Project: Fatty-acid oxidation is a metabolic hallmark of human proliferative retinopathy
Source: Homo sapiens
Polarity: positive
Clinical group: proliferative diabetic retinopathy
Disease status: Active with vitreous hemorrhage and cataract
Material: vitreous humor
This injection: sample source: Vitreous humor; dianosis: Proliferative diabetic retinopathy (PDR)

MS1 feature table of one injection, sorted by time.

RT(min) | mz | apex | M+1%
1.95 | 584.400 | 6.4e5 | -
1.95 | 256.227 | 4.4e5 | -
1.95 | 278.160 | 3.9e5 | -
1.95 | 316.118 | 2.8e5 | -
1.95 | 444.308 | 2.5e5 | -
1.95 | 564.498 | 2.5e5 | -
1.95 | 375.201 | 1.7e5 | -
1.95 | 236.201 | 1.6e5 | -
1.96 | 333.144 | 1.8e6 | 21
1.96 | 181.159 | 8.4e5 | -
1.96 | 227.164 | 8.3e5 | -
1.96 | 245.175 | 4.8e5 | -
1.96 | 321.315 | 4.7e5 | -
1.96 | 450.269 | 4.0e5 | -
1.96 | 675.676 | 3.3e5 | -
1.96 | 376.233 | 2.5e5 | -
1.96 | 252.144 | 2.2e5 | -
1.96 | 218.081 | 1.8e5 | -
1.97 | 211.169 | 1.7e6 | -
1.97 | 163.148 | 1.3e6 | 10
1.97 | 175.148 | 1.1e6 | -
1.97 | 254.211 | 7.0e5 | -
1.97 | 149.132 | 5.8e5 | -
1.97 | 170.154 | 4.8e5 | -
1.97 | 224.164 | 4.2e5 | -
1.97 | 312.326 | 3.8e5 | -
1.97 | 408.308 | 3.8e5 | -
1.97 | 242.175 | 3.2e5 | -
1.97 | 131.085 | 3.1e5 | -
1.97 | 229.180 | 2.0e5 | -
1.97 | 200.201 | 1.8e5 | -
1.97 | 508.312 | 1.8e5 | -
1.97 | 409.312 | 1.7e5 | -
1.97 | 204.123 | 1.7e5 | -
1.98 | 217.107 | 1.6e6 | 14
1.98 | 237.185 | 8.6e5 | -
1.98 | 247.227 | 6.9e5 | -
1.98 | 218.117 | 6.0e5 | -
1.98 | 310.310 | 5.8e5 | 27
1.98 | 431.384 | 5.0e5 | -
1.98 | 107.070 | 4.8e5 | -
1.98 | 273.133 | 3.5e5 | -
1.98 | 190.123 | 3.5e5 | -
1.98 | 234.133 | 3.4e5 | -
1.98 | 381.217 | 3.2e5 | -
1.98 | 331.248 | 2.4e5 | -
1.98 | 313.237 | 2.2e5 | -
1.98 | 192.151 | 1.6e5 | -
1.98 | 266.211 | 1.4e5 | -
1.98 | 94.065 | 1.4e5 | -
1.98 | 239.200 | 1.4e5 | -
1.98 | 408.223 | 1.2e5 | -
1.99 | 295.227 | 6.0e5 | -
1.99 | 332.207 | 2.9e5 | -
1.99 | 478.197 | 2.5e5 | -
1.99 | 355.295 | 2.3e5 | -
1.99 | 315.180 | 2.3e5 | -
1.99 | 289.165 | 2.0e5 | -
1.99 | 269.128 | 1.9e5 | -
1.99 | 279.195 | 1.9e5 | -
1.99 | 382.368 | 1.8e5 | -
1.99 | 359.206 | 1.7e5 | -
1.99 | 170.027 | 1.5e5 | -
1.99 | 201.164 | 1.2e5 | -
1.99 | 284.295 | 1.5e6 | 17
1.99 | 401.337 | 1.5e6 | 25
1.99 | 279.019 | 8.2e5 | -
1.99 | 431.315 | 7.7e5 | 31
1.99 | 361.331 | 4.4e5 | -
1.99 | 329.157 | 3.8e5 | -
1.99 | 378.358 | 3.0e5 | -
1.99 | 324.202 | 2.3e5 | -
1.99 | 233.211 | 1.8e5 | -
1.99 | 421.303 | 1.7e5 | -
1.99 | 273.089 | 1.6e5 | -
1.99 | 180.138 | 1.2e5 | -
2.00 | 336.202 | 1.0e6 | -
2.00 | 282.279 | 9.0e5 | 21
2.00 | 347.315 | 6.4e5 | -
2.00 | 292.175 | 3.2e5 | -
2.00 | 396.259 | 3.1e5 | -
2.00 | 299.074 | 1.3e5 | -
2.01 | 364.342 | 3.5e5 | -
2.01 | 341.157 | 2.7e5 | -
2.01 | 390.313 | 2.6e5 | -
2.01 | 208.191 | 2.6e5 | -
2.01 | 625.266 | 1.4e5 | -
2.02 | 212.201 | 1.4e6 | 13
2.02 | 97.101 | 9.7e5 | -
2.02 | 395.363 | 8.7e5 | 23
2.02 | 80.049 | 8.1e5 | -
2.02 | 376.319 | 7.5e5 | -
2.02 | 400.077 | 6.3e5 | -
2.02 | 101.096 | 3.8e5 | -
2.02 | 333.300 | 3.7e5 | -
2.02 | 82.065 | 3.2e5 | -
2.02 | 229.120 | 3.0e5 | -
2.02 | 350.326 | 2.6e5 | -
2.02 | 364.233 | 2.4e5 | -
2.02 | 628.427 | 2.2e5 | -
